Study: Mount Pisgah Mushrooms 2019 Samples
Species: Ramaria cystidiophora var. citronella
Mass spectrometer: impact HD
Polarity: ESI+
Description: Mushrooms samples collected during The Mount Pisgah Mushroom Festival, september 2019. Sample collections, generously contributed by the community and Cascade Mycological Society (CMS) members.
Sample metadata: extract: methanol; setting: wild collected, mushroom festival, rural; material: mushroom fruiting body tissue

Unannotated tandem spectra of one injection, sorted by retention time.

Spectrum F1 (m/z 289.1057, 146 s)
> 50 % | 170.0752
15–50 % | 146.0350 171.0777 180.0602 216.0850
≤ 15 % | 116.9601 143.0927 148.0335 156.0591 167.0517 168.0585 182.0785 183.0777 184.0545 188.0499 208.0589 210.0718 214.0688 217.0881 226.0692 233.0534 242.1580

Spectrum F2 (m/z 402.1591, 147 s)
> 50 % | 72.0485 271.0567
15–50 % | 136.9990 178.0676 194.0640 331.0805
≤ 15 % | 70.0334 73.0520 85.0004 86.0655 110.0441 121.0027 195.0663 225.0697 243.0643 272.0609 275.0479 313.0670 330.0723 332.0814 381.0821 400.1930

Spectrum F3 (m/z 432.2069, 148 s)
> 50 % | 194.0621
15–50 % | 136.9992 151.0163 208.0795 432.2064
≤ 15 % | 138.0034 152.0196 195.0651 222.0966 223.0997 265.1399 279.1535 282.1690 296.1857 363.1120 414.1975 430.1540

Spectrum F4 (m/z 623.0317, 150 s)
> 50 % | 540.0040 623.0313
15–50 % | 393.9625 455.9817 475.9903 477.9854 558.0156
≤ 15 % | 269.9237 289.9313 290.9156 331.9442 351.9517 353.9483 413.9693 415.9666 457.9762 478.9838 541.0031

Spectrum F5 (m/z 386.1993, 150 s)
> 50 % | 178.0654
15–50 % | 121.0033 386.1996
≤ 15 % | 95.0310 96.9991 112.0859 122.0042 127.0070 140.0444 143.0926 146.0372 179.0698 192.0821 193.0827 194.0606 195.0843 213.0894 239.0832 249.1462 266.1706 282.1202 340.2008

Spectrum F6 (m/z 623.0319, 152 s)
> 50 % | 540.0035 623.0320
15–50 % | 477.9841 558.0161
≤ 15 % | 289.9320 331.9445 351.9498 393.9636 413.9710 415.9651 455.9841 457.9785 475.9891 478.9832 541.0071

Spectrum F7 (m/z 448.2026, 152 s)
> 50 % | 194.0624
15–50 % | 136.9990 167.0127 282.1676 448.2030
≤ 15 % | 120.0564 138.0045 155.0586 168.0183 195.0681 196.0831 209.0808 211.0883 221.0488 224.0757 238.0912 265.1389 266.1435 279.1071 292.1282 311.0979 446.1602

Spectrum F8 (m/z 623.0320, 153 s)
> 50 % | 540.0038 623.0314
15–50 % | 393.9615 455.9820 475.9901 477.9846 558.0144
≤ 15 % | 289.9299 331.9438 351.9510 373.9596 413.9699 415.9671 457.9799 541.0071

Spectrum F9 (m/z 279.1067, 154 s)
> 50 % | 279.1084
15–50 % | 204.0575
≤ 15 % | 79.0233 81.0408 93.0402 105.0423 107.0585 117.0437 131.0583 133.0761 135.0557 136.0526 136.9975 148.9995 171.0159 187.0592 189.0338 233.1169

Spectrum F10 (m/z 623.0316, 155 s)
> 50 % | 540.0037 623.0311
15–50 % | 393.9626 477.9853 558.0167
≤ 15 % | 289.9319 291.9262 331.9434 351.9509 413.9706 415.9656 455.9838 457.9752 475.9892 478.9876 541.0072

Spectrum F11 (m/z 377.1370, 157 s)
> 50 % | 243.0725
15–50 % | 172.0667 244.0744 377.1367
≤ 15 % | 120.0571 126.0673 137.0001 138.0018 156.0498 158.0362 173.0737 186.0957 198.0497 200.0627 208.0698 214.0760 216.0580 241.0460 359.1297

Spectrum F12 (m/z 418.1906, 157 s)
> 50 % | 194.0623
15–50 % | 136.9996 282.1691 418.1908
≤ 15 % | 112.0859 138.0033 195.0644 208.0811 225.1078 245.0755 265.1403 283.1710

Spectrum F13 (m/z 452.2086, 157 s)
> 50 % | 276.1322 320.1608
15–50 % | 136.0372 321.1638 452.2078
≤ 15 % | 137.0000 137.0417 194.0628 239.1103 258.1226 277.1357 302.1505 318.1447 322.1654

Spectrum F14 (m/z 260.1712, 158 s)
> 50 % | 84.9981
15–50 % | 201.0931 260.1717
≤ 15 % | 86.0007 144.0782

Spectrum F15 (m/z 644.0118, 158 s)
> 50 % | 330.1323
15–50 % | 331.1360 644.0110
≤ 15 % | 194.0629 211.0925 263.1237 306.1322 382.6533 622.0286 641.2739

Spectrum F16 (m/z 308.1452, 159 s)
> 50 % | 155.0956
15–50 % | 136.9995 172.1235
≤ 15 % | 113.0442 138.0031 156.0989 173.1264

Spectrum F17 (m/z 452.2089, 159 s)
> 50 % | 318.1445
15–50 % | 300.1350 319.1482
≤ 15 % | 136.9979 276.1337 301.1357 320.1589

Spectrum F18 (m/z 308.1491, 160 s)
> 50 % | 136.9994 155.0955
15–50 % | 113.0443 172.1236
≤ 15 % | 138.0031 156.0987 173.1266

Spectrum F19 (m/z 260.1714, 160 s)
> 50 % | 84.9984
≤ 15 % | 86.0014 144.0783 201.0936 260.1707

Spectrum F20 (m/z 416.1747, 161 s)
> 50 % | 136.9990 194.0621
15–50 % | 72.0496 208.0776 271.0579 282.1700
≤ 15 % | 70.0319 86.0677 110.0452 116.0467 171.1298 195.0662 199.1246 230.0796 243.0609 265.1386 272.0592 285.0774 313.0657 345.1017 346.1006 400.1742

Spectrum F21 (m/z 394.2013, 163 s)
> 50 % | 262.1519
15–50 % | 136.0379
≤ 15 % | 127.0869 263.1544 394.2012

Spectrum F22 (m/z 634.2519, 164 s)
> 50 % | 194.0618 308.1494 634.2496
15–50 % | 172.1230 283.0939 417.1811 590.2612
≤ 15 % | 136.9990 155.0948 195.0652 223.0895 237.1076 240.0505 263.1233 265.0827 309.1527 389.1875 418.1891 454.2381 573.2414 591.2624 592.2667

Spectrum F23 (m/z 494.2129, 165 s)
> 50 % | 162.0002
15–50 % | 115.9902 133.0768 143.9877 151.0894 169.1011 245.1057 419.1767
≤ 15 % | 85.0350 107.0579 109.0734 142.0091 163.0031 163.9974 179.0291 227.0935 244.1211 245.0435 246.1093 262.1330 348.1378 365.1659

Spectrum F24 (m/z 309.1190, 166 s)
> 50 % | 234.0697
15–50 % | 136.9990 155.0965 172.1243 235.0758 309.1190
≤ 15 % | 93.0393 113.0439 123.0563 130.9749 156.0971 181.0753 189.0276 219.0466 224.1106 233.9774 247.0716 249.1319 252.0785 278.0999 307.1041 307.1432

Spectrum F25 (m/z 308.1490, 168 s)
> 50 % | 155.0954
15–50 % | 127.0615 136.9993 172.1237
≤ 15 % | 138.0026 156.0987 194.0618 308.1485

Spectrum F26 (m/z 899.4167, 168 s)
> 50 % | 899.4165
15–50 % | 269.1476
≤ 15 % | 110.0445 225.0822 225.1056 270.1511 338.1737 356.1837 357.1884 358.1522 429.1914 471.2147 542.2552 544.2220 631.2569 657.2862 740.3250 750.3091 768.3186 769.3226 881.4050 882.4117

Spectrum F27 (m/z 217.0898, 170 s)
> 50 % | 111.0172 155.0475
15–50 % | 83.0185 101.0307 113.0324 127.0498 173.0605
≤ 15 % | 84.0215 88.9945 99.0159 105.0420 119.0613 129.0308 137.0334 145.0759 156.0545 174.0632 199.0775 217.0905

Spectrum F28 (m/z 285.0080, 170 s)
> 50 % | 92.0202 108.0170 155.9889
≤ 15 % | 65.0056 93.0249 109.0201 110.0321 129.9917 131.9887 156.9911

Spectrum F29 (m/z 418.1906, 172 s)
> 50 % | 194.0618
15–50 % | 136.9988 195.0658 282.1685 418.1889
≤ 15 % | 138.0023 146.0402 163.0551 166.0316 208.0773 239.0689 255.0672 260.1078 265.1413 266.1392 283.1735 343.1197 376.6818 401.1705 416.1783

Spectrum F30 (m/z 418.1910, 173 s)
> 50 % | 194.0623
15–50 % | 136.9991 418.1918
≤ 15 % | 112.0848 155.0975 195.0663 196.0704 201.0999 208.0781 209.0831 211.0877 225.1069 265.1423 268.1154 282.1692 296.1001 369.1343 400.1819

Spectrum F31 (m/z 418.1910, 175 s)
> 50 % | 194.0618
15–50 % | 136.9990 418.1901
≤ 15 % | 135.0545 138.0013 140.0436 146.0414 158.0962 181.0611 188.0550 193.0814 195.0672 208.0795 221.0563 245.0750 263.1238 265.1394 268.1217 269.1351 282.1703 283.1713 400.1811

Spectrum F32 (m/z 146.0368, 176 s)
> 50 % | 91.0250 117.0311 118.0385
15–50 % | 119.0399 128.0258
≤ 15 % | 60.9543 62.9515 64.9426 65.0067 73.0144 80.9612 84.9298 90.0181 92.0294 95.0192 98.9739 105.9739 123.9873 129.0257 130.0537 144.0286 146.0361

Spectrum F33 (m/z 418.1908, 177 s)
> 50 % | 194.0628
15–50 % | 136.9996 282.1678 418.1909
≤ 15 % | 105.0435 109.0019 127.0120 138.0033 140.0452 175.0636 193.0751 195.0649 205.0804 208.0783 211.0868 245.0365 265.1403 268.1203 283.1712 289.0835 351.1617 400.1799

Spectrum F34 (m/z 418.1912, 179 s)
> 50 % | 194.0622
15–50 % | 136.9999 195.0654 418.1897
≤ 15 % | 130.0593 132.0189 138.0032 139.0079 159.0620 165.0671 193.0736 203.1173 207.0966 208.0775 211.0538 225.1075 265.1386 273.0717 282.1690 323.0916 400.1832 401.1613

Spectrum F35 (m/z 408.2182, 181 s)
> 50 % | 141.1037 276.1685
15–50 % | 109.0734
≤ 15 % | 95.0596 132.0760 136.0379 136.0522 136.9986 140.0444 142.1084 159.0952 196.0831 199.0687 211.0772 236.9501 239.0736 244.1423 277.1744 337.2062 390.1941 406.1483 408.2178

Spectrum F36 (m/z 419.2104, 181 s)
> 50 % | 136.9990 194.0623 419.2093
15–50 % | 208.0814 245.0771 282.1672
≤ 15 % | 86.0659 138.0009 144.0551 146.0356 184.0515 185.0535 195.0645 199.0674 200.0570 228.0516 246.0812 261.0739 265.1419 275.0912 283.1714 403.1711

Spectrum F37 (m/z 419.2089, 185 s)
> 50 % | 136.9990 194.0617 419.2096
15–50 % | 245.0766 282.1669
≤ 15 % | 146.0382 171.0714 195.0667 199.0684 200.0510 201.0841 208.0802 216.1211 227.0639 229.0826 233.0600 244.1396 261.0734 263.0686 265.1399 275.0887 283.1724

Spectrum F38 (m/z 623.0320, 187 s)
> 50 % | 540.0043 623.0321
15–50 % | 393.9640 455.9832 475.9886 477.9851 558.0153
≤ 15 % | 287.9348 289.9302 290.9150 311.9354 331.9432 351.9511 353.9485 413.9713 415.9659 457.9789 541.0063

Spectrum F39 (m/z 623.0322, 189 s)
> 50 % | 540.0037 623.0313
15–50 % | 393.9635 455.9831 475.9899 477.9839 558.0148
≤ 15 % | 289.9318 291.9260 311.9375 329.9496 331.9437 351.9503 353.9445 413.9705 415.9655 457.9815 478.9850 541.0066 559.0161

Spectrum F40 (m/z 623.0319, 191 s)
> 50 % | 540.0029 623.0317
15–50 % | 475.9883 477.9852 558.0146
≤ 15 % | 269.9234 289.9317 331.9433 351.9509 353.9486 393.9636 413.9716 415.9684 455.9830 478.9840 541.0060

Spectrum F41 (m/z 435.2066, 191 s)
> 50 % | 373.2039
15–50 % | 158.0381 223.1137 289.1049 302.1485 374.2086 435.2087
≤ 15 % | 130.0399 146.0371 169.0543 176.0495 184.0551 184.1109 185.0522 186.0716 230.0652 237.0955 290.1091 303.1544 315.1589 323.1651 341.1750

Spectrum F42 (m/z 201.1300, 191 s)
> 50 % | 81.0388 123.0912
15–50 % | 79.0234 91.0239 95.0572 105.0433 119.0593 121.0748 147.0936
≤ 15 % | 67.0220 71.0173 82.0426 85.0355 93.0408 99.0513 106.0460 107.0571 132.9361 137.1070 142.0617 155.0318 188.0201

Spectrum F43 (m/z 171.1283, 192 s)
> 50 % | 72.0122
15–50 % | 83.0555 89.0422 171.1279
≤ 15 % | 73.0157 84.9319 87.9833 91.0235 95.0551 98.9751 119.0617 121.9894 128.0352 130.0528 155.0375 169.0552

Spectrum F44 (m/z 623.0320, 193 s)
> 50 % | 540.0043 623.0319
15–50 % | 393.9627 455.9822 475.9901 477.9845 558.0147
≤ 15 % | 289.9309 290.9127 331.9431 351.9505 395.9602 413.9718 415.9658 541.0076

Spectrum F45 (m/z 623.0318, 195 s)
> 50 % | 540.0039 623.0320
15–50 % | 393.9643 475.9898 477.9853 558.0148
≤ 15 % | 289.9294 331.9420 351.9490 413.9702 415.9661 455.9828 457.9787 541.0079

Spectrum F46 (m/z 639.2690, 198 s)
> 50 % | 275.0666 439.1581
15–50 % | 239.0435 257.0550 440.1616
≤ 15 % | 240.0473 258.0585 276.0702 441.1622

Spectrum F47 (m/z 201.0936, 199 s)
> 50 % | 95.0569
15–50 % | 81.0399 91.0231 93.0406 109.0734
≤ 15 % | 67.0215 71.0196 77.0063 79.0227 86.0584 105.0151 113.0355 115.0284 119.0593 131.0423 135.0562 137.0741 148.9973

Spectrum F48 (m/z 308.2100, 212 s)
> 50 % | 290.1993 308.2102
≤ 15 % | 81.0399 84.9995 105.0451 107.0579 122.0365 123.0427 135.0566 136.0530 139.0880 160.0876 161.0722 165.0450 178.1002 179.1104 192.1163 206.1368 211.0521 262.2023 263.1989 291.2028

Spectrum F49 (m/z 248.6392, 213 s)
> 50 % | 95.0317 139.0265 198.1042 225.0701
15–50 % | 95.0564 121.0130 121.0493 154.1115
≤ 15 % | 81.0389 83.0558 84.9983 93.0419 97.0106 109.0744 121.0737 140.0314 151.0630 153.0420 154.0515 195.0590 207.0576 211.0500

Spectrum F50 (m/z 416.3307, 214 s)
> 50 % | 416.3297
15–50 % | 102.0634 194.0622
≤ 15 % | 79.0253 81.0381 86.0306 104.0806 111.0529 132.0412 136.9994 174.0558 179.1232 204.0652 208.0793 213.0228 244.1412 265.1393 279.1834 282.1716 353.1820 399.1829 414.3127

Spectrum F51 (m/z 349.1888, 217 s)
> 50 % | 349.1895
≤ 15 % | 93.0405 120.0578 128.0392 135.0531 169.0763 183.0479 216.0713 230.0857 247.9175 251.0618 255.0956 273.0918 284.0808 288.0742 289.1335 312.2350 347.1729

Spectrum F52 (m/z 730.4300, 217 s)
> 50 % | 418.1913 730.4293
15–50 % | 194.0613 223.0912 417.1837 419.1930
≤ 15 % | 137.0001 195.0651 209.0700 237.1084 251.1239 265.1387 282.1692 316.1790 388.2083 540.3081 541.3050 612.3284 613.3320 712.4200 713.4221 728.4143

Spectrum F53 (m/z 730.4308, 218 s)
> 50 % | 194.0630 417.1842 418.1910 730.4301
15–50 % | 223.0914 282.1689 612.3348 727.4006
≤ 15 % | 137.0006 195.0680 237.1069 265.1402 283.1725 388.2023 419.1927 540.3007 554.2844 555.2870 613.3318 709.3886 712.4156 728.4055

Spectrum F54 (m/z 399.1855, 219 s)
> 50 % | 399.1848
≤ 15 % | 81.0031 86.0295 158.0207 159.0590 182.1340 192.0460 194.0638 204.0111 205.0291 215.0507 232.0258 269.1140 270.1156 271.1152 275.0437 284.1519 293.2002 325.1132 381.1844 382.1882 397.1717

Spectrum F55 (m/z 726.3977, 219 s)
> 50 % | 194.0628 554.2830 726.3996
15–50 % | 223.0900 265.1409 282.1693 330.1596 417.1820 418.1915 555.2862 708.3895
≤ 15 % | 195.0681 237.1079 283.1719 344.1782 502.2764 540.3052 612.3280 706.3744 709.3896 712.4202 724.3798

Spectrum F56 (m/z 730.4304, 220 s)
> 50 % | 730.4316
15–50 % | 194.0619 223.0902 417.1831 418.1901
≤ 15 % | 136.9991 195.0670 208.0798 237.1074 251.1225 265.1391 282.1681 419.1971 540.3027 541.3115 555.2927 612.3309 613.3279 712.4182 713.4241 727.4009 728.4119

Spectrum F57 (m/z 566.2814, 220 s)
> 50 % | 248.0629 434.2340
15–50 % | 435.2371 566.2806
≤ 15 % | 114.0284 136.0372 142.0271 159.0544 160.0391 249.0655 266.0746 380.1110 416.2244 417.2276 432.2157 436.2402

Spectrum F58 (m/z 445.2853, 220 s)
> 50 % | 158.0227 186.0195
15–50 % | 130.0249 140.0107 204.0331
≤ 15 % | 84.0140 84.9990 102.0270 112.0139 114.0287 114.0639 116.0431 128.0451 144.0451 159.0255 168.0448 172.0395 182.0242 187.0232 200.0333 203.0464 272.1737

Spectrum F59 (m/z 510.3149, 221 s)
> 50 % | 239.0868 298.1639 407.2477 466.3231
15–50 % | 263.1975 299.1676 408.2497 467.3252
≤ 15 % | 95.0318 99.0164 207.0583 240.0894 241.0989 255.0833 264.1993 283.0818 300.1679 409.2548 423.2402 451.2365 468.3290 510.3112

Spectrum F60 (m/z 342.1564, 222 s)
> 50 % | 239.0873
15–50 % | 95.0311 207.0574 298.1622
≤ 15 % | 82.0334 84.9985 95.0562 99.0173 107.0542 119.0595 131.0615 151.0647 152.0353 153.0403 161.0512 165.0429 168.9601 180.0405 208.0632 211.1151 240.0915 255.0872
